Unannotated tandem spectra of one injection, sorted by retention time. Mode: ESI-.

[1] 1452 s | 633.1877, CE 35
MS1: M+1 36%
strong (>30%): 573.1473 591.3278
medium (5-30%): 379.0269 425.1028 504.2421 547.2226 589.5351 615.1485
weak (<5%): 429.2017 488.4520 535.0931

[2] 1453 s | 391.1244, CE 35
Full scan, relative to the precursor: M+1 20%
strong (>30%): 180.9669 343.1367
medium (5-30%): 211.0864 228.9298 345.1061
weak (<5%): 373.2400

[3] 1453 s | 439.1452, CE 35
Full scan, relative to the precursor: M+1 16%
strong (>30%): 379.0986 394.8923 421.1248
medium (5-30%): 173.0511 199.2569 242.8393 293.7586 308.7952 334.1433 350.9593 360.9085 392.9933 403.1315 411.1873

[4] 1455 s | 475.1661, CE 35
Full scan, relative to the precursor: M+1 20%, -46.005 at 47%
strong (>30%): 429.2448
medium (5-30%): 385.1796

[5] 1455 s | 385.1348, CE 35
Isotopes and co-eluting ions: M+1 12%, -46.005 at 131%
strong (>30%): 339.1930
medium (5-30%): 222.9610

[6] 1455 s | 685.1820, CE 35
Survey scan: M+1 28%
strong (>30%): 667.3115 668.2575
medium (5-30%): 216.9599 304.0730 478.9047 521.3062 522.2211 540.1130 581.4590 582.3320
weak (<5%): 481.4235

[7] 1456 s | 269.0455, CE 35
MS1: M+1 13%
strong (>30%): 223.1228 225.0686
medium (5-30%): 149.0505 151.0459 167.1188 181.0291 183.0675 196.9940 201.1410 241.1097 251.1601

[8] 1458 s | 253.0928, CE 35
strong (>30%): 116.9687 207.1546 209.1341 235.0428
medium (5-30%): 129.0451 136.9559 154.0385 160.8958 167.0289 180.2004 193.0415 204.8728 233.0563 235.9766

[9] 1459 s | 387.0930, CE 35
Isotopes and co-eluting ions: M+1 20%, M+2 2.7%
strong (>30%): 152.9537 154.1409 225.0869 226.0582 370.2035
medium (5-30%): 163.8271 197.1167 197.9562 267.2466 268.0728 298.0273 328.1033 342.0905 344.0685

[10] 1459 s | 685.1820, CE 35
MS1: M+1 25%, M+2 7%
strong (>30%): 668.1280
medium (5-30%): 303.9893 322.1253 493.8830 522.1863 540.0604 582.1883 620.4798 626.0899 667.1232
weak (<5%): 521.1512

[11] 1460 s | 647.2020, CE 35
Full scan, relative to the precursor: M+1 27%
strong (>30%): 472.1204 588.2759 605.7654 606.4827 616.1780 630.5182
medium (5-30%): 265.1956 405.4922 454.0541 555.3679 556.3425 570.1326 587.1871 629.0453

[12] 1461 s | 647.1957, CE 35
strong (>30%): 471.2726 587.0949 605.2882 615.2701 629.2459
medium (5-30%): 265.1064 397.3307 411.1774 415.2292 439.2163 481.1744 499.1852 553.2188 571.2391

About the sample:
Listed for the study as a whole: Petroselinum crispum, blank sample
MS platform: LTQ-FT (Thermo Fisher Scientific)
Sample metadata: treatment: greenhouse grown, 34S labeled; organism: Petroselinum crispum; cultivar: Paramount; tissue: shoot
Title: LC-MS analysis of parsley
Repository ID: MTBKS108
